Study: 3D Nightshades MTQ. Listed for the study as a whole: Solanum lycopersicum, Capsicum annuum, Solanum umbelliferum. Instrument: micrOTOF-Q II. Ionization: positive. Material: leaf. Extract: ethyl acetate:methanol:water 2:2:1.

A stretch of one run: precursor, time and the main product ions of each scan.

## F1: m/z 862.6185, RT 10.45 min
++++ (above 60% of base peak)	264.071 266.084 593.278
+++ (25-60%)	204.050 206.065 263.068 267.088 533.259 583.257 605.236
++ (5-25%)	95.083 105.073 107.087 119.084 121.102 133.103 147.119 161.133 207.070 218.065 260.112 268.081 270.986 272.116 319.138 320.133 328.173 329.031 387.184 456.264 523.301 553.241 584.266 592.270 594.277 606.246

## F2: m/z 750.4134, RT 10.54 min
++++ (above 60% of base peak)	709.384
+++ (25-60%)	710.384 711.389
++ (5-25%)	151.078 693.354 695.344 712.380
+ (below 5%)	95.085 203.109 217.206 271.090 277.186 387.220 575.497 576.503 694.340 713.407

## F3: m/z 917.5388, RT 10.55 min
++++ (above 60% of base peak)	552.238 639.246
+++ (25-60%)	517.224 535.234 553.241 579.223 621.235 640.252
++ (5-25%)	491.247 508.241 518.226 519.224 536.245 551.228 554.242 561.218 562.224 567.261 580.230 581.230 593.248 595.259 596.260 611.251 620.232 622.242 623.261 899.530 900.539
+ (below 5%)	502.195 507.238 534.231 594.250 612.254 641.259 885.560

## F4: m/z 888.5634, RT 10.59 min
++++ (above 60% of base peak)	515.242 575.262
+++ (25-60%)	473.235 576.269 888.567
++ (5-25%)	459.216 460.224 461.234 474.234 487.259 488.255 503.272 516.243 517.244 533.253 547.270 548.277 549.265 577.281 593.273 609.276 827.550 828.552 829.549 885.553 886.543
+ (below 5%)	491.231 543.223 544.224 594.280 608.268 679.355 810.572 830.572 869.549 870.570

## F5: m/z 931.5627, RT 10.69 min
++++ (above 60% of base peak)	565.244 566.251
+++ (25-60%)	567.251
++ (5-25%)	593.239 594.246 621.232 622.236 653.259 654.267
+ (below 5%)	493.224 494.230 507.238 517.223 518.219 531.240 533.213 537.255 538.252 551.233 552.234 561.212 562.213 568.261 592.229 595.240 620.230 625.267 626.265 635.250 652.237 655.265 816.570 844.554 845.555 899.536 931.562

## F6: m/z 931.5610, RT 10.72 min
++++ (above 60% of base peak)	565.246 566.251
+++ (25-60%)	567.256
++ (5-25%)	568.256 593.239 594.243 621.237 653.262 654.265 844.551
+ (below 5%)	493.224 494.224 503.248 507.238 517.224 533.224 537.246 538.256 551.232 561.218 562.223 569.258 575.229 577.207 595.249 622.237 625.261 626.265 635.248 655.274 816.559 845.559 857.530 872.550 899.535 931.569

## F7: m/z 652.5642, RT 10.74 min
++++ (above 60% of base peak)	652.567
++ (5-25%)	147.114 158.101 197.134 253.193 254.195 634.556 635.560
+ (below 5%)	114.095 119.089 133.097 143.091 145.101 157.103 159.118 160.119 171.115 184.127 185.132 225.164 396.321 636.558 649.456

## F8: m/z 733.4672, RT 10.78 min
++++ (above 60% of base peak)	277.182
+++ (25-60%)	137.061
++ (5-25%)	111.046 149.100 161.097 203.179 231.174 249.186 250.192 278.182 295.189 313.274 589.447 590.443 621.478 623.503
+ (below 5%)	125.062 135.121 138.060 162.130 163.112 165.091 175.117 181.129 205.199 221.196 232.176 239.243 265.265 279.189 301.221 325.203 591.456 601.506 622.487 624.516

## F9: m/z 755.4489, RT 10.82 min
++++ (above 60% of base peak)	643.454
+++ (25-60%)	644.456
++ (5-25%)	137.058 319.188 349.197 350.210 499.208 645.454 661.466 662.461 755.446
+ (below 5%)	134.985 263.226 277.180 303.260 304.205 331.174 332.195 405.251 415.217 416.219 447.247 448.254 500.199 577.547 591.438 611.430 612.425 613.464 646.469

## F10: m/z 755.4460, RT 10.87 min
++++ (above 60% of base peak)	643.455
+++ (25-60%)	644.457
++ (5-25%)	277.178 349.193 447.247 611.438 645.459 661.448 755.445
+ (below 5%)	121.104 134.977 135.085 137.063 317.182 331.191 347.184 350.223 405.225 499.215 612.443 621.473 662.461 753.614
